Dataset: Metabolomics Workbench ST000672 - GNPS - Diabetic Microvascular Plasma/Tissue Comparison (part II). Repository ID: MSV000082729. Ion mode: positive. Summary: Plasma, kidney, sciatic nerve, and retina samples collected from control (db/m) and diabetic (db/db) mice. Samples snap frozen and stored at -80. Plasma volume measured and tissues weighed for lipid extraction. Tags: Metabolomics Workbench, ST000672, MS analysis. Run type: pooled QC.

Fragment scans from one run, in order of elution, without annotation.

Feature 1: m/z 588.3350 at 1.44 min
    100.1137 ... 10
    105.0732 ... 1
    185.0978 ... 2
    369.1666 ... 2
    431.1850 ... 2
    484.1995 ... 3
    489.2224 ... 8
    492.2267 ... 1
    528.2976 ... 4
    588.3278 ... 100

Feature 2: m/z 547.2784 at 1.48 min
    59.0636 ... 8
    121.0712 ... 3
    133.0865 ... 5
    184.0744 ... 9
    291.2352 ... 4
    292.2385 ... 7
    383.1454 ... 4
    403.2365 ... 5
    425.1866 ... 4
    450.3828 ... 6
    460.2516 ... 7
    529.3759 ... 8
    530.3778 ... 45
    547.2829 ... 100

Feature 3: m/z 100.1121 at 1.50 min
    55.0573 ... 100
    83.0878 ... 82
    100.1148 ... 90

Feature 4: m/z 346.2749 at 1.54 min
    88.1137 ... 6
    98.9848 ... 55
    174.9926 ... 24
    176.9901 ... 16
    251.0030 ... 13
    252.9980 ... 25
    263.1411 ... 5
    304.1404 ... 5
    329.0049 ... 100
    329.0815 ... 5
    329.0948 ... 6
    346.2755 ... 88

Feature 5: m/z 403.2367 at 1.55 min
    85.0322 ... 3
    87.0391 ... 4
    129.0202 ... 3
    188.1018 ... 3
    202.1176 ... 4
    342.9637 ... 19
    344.2733 ... 4
    344.2930 ... 4
    345.1512 ... 5
    345.3282 ... 5
    371.2029 ... 3
    373.1879 ... 34
    388.2041 ... 9
    403.2377 ... 100

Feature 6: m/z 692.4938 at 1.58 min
    104.1091 ... 2
    177.1136 ... 2
    261.2205 ... 2
    305.2396 ... 3
    459.2391 ... 13
    518.3211 ... 46
    528.3309 ... 2
    577.5184 ... 24
    589.1773 ... 5
    632.2457 ... 3
    675.4774 ... 9
    692.4930 ... 100

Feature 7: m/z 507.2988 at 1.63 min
    104.1121 ... 5
    184.0730 ... 6
    242.9236 ... 4
    339.2968 ... 21
    427.3416 ... 4
    457.1833 ... 4
    457.2046 ... 21
    475.2086 ... 11
    475.2195 ... 11
    478.3217 ... 9
    485.7542 ... 4
    485.7921 ... 13
    496.3420 ... 20
    507.2961 ... 100

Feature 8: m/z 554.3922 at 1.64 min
    184.0737 ... 12
    478.3305 ... 7
    496.3400 ... 100
    554.3935 ... 12

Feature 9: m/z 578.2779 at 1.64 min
    457.2019 ... 100
    518.2534 ... 100
    578.2800 ... 20

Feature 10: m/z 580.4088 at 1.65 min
    184.0730 ... 32
    459.2053 ... 5
    518.2558 ... 5
    520.2665 ... 5
    522.3544 ... 100
    580.4098 ... 13

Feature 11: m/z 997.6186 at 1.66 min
    459.2484 ... 10
    518.3225 ... 100
    875.4541 ... 5
    997.6181 ... 93

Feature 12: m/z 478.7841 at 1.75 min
    88.1139 ... 100
    102.1308 ... 22
    252.1415 ... 8
    282.0475 ... 9
    285.1373 ... 9
    337.2781 ... 19
    339.2910 ... 69
    390.1972 ... 28
    402.3650 ... 12
    433.3893 ... 11
    434.2567 ... 50
    443.3122 ... 27
    449.2726 ... 16
    461.3355 ... 8

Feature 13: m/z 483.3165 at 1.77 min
    339.2899 ... 6
    340.2930 ... 34
    341.2957 ... 18
    342.2989 ... 67
    465.3090 ... 6
    466.3811 ... 4
    483.3162 ... 100

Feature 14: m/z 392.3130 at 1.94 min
    88.1133 ... 5
    149.0235 ... 100
    150.0257 ... 56
    167.0333 ... 18
    168.0436 ... 5
    250.1765 ... 5
    262.1754 ... 31
    271.9398 ... 42
    279.1599 ... 5
    280.1609 ... 11
    309.1541 ... 5
    331.9964 ... 10
    350.1823 ... 5
    374.2984 ... 5

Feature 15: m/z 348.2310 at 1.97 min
    91.0560 ... 15
    119.0862 ... 100
    331.0063 ... 14
    331.2091 ... 19
    348.2312 ... 54

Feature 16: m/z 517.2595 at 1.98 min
    104.1027 ... 4
    104.1089 ... 12
    328.2830 ... 11
    328.2950 ... 5
    334.3253 ... 11
    414.2803 ... 20
    457.2924 ... 55
    458.2760 ... 11
    458.2982 ... 100
    458.3273 ... 8
    476.2473 ... 17
    515.7324 ... 9

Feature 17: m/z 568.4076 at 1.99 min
    184.0737 ... 12
    492.3438 ... 7
    510.3561 ... 100
    568.4105 ... 14

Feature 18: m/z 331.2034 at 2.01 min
    91.0523 ... 38
    92.0576 ... 26
    98.9831 ... 55
    149.0243 ... 46
    150.0251 ... 40
    174.9879 ... 32
    176.9884 ... 53
    252.9920 ... 49
    254.9985 ... 43
    314.1398 ... 21
    314.1542 ... 30
    314.1820 ... 24
    316.1801 ... 24
    331.2024 ... 100

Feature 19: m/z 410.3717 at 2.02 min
    59.0638 ... 23
    84.0848 ... 2
    88.1139 ... 6
    149.0221 ... 5
    365.1971 ... 6
    375.2519 ... 2
    375.2683 ... 5
    393.2859 ... 8
    393.3222 ... 6
    410.3755 ... 100

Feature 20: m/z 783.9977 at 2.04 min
    104.1110 ... 4
    184.0724 ... 3
    473.2579 ... 3
    473.2756 ... 2
    492.3440 ... 2
    499.7829 ... 4
    510.3551 ... 7
    529.3288 ... 9
    532.3375 ... 21
    533.3506 ... 6
    600.5048 ... 3
    724.2472 ... 2
    724.3041 ... 2
    784.0070 ... 100

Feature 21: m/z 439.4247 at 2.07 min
    88.1134 ... 13
    155.0112 ... 8
    266.2838 ... 20
    267.2880 ... 100
    284.2941 ... 8
    285.2966 ... 50
    335.1901 ... 5
    352.3176 ... 5
    365.2596 ... 9
    396.2609 ... 4
    421.2892 ... 62
    422.2722 ... 8
    439.4222 ... 27

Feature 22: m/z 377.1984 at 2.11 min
    256.9650 ... 100
    295.1943 ... 16
    377.1992 ... 52

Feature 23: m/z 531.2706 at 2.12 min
    86.1027 ... 4
    104.1082 ... 7
    119.0845 ... 18
    133.0645 ... 5
    307.1225 ... 11
    397.1947 ... 6
    411.1756 ... 5
    471.1596 ... 4
    471.2860 ... 19
    472.2896 ... 100
    531.2740 ... 84

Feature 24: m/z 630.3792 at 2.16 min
    100.1141 ... 4
    119.0856 ... 4
    133.0697 ... 2
    263.1345 ... 3
    307.1217 ... 2
    332.1109 ... 7
    397.1975 ... 4
    471.7290 ... 4
    502.2622 ... 11
    502.7700 ... 3
    531.0460 ... 2
    531.2764 ... 19
    620.1765 ... 2
    630.3772 ... 100

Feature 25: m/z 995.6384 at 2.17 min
    473.2727 ... 4
    532.3336 ... 100
    875.5740 ... 7
    995.6387 ... 54

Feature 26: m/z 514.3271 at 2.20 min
    59.0670 ... 1
    72.0839 ... 6
    100.1181 ... 1
    104.1158 ... 1
    216.0626 ... 1
    425.2404 ... 11
    425.2615 ... 5
    453.1643 ... 2
    454.1831 ... 17
    454.3127 ... 3
    455.3065 ... 15
    479.2808 ... 2
    514.3281 ... 100

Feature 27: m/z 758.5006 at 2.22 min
    441.2076 ... 64
    502.2588 ... 100
    758.5010 ... 70

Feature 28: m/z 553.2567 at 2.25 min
    59.0628 ... 4
    295.2006 ... 57
    296.1964 ... 60
    297.1932 ... 33
    297.2186 ... 8
    373.1600 ... 15
    395.3995 ... 5
    429.9833 ... 10
    433.2379 ... 10
    474.2065 ... 27
    517.2271 ... 11
    517.2409 ... 14
    535.4642 ... 11
    553.2514 ... 100

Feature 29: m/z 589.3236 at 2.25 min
    59.0638 ... 7
    459.3116 ... 20
    526.2418 ... 8
    571.3638 ... 5
    589.3273 ... 100

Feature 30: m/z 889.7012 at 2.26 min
    573.4151 ... 12
    633.4309 ... 9
    769.4886 ... 5
    829.6440 ... 100
    847.6613 ... 8
    889.6979 ... 18
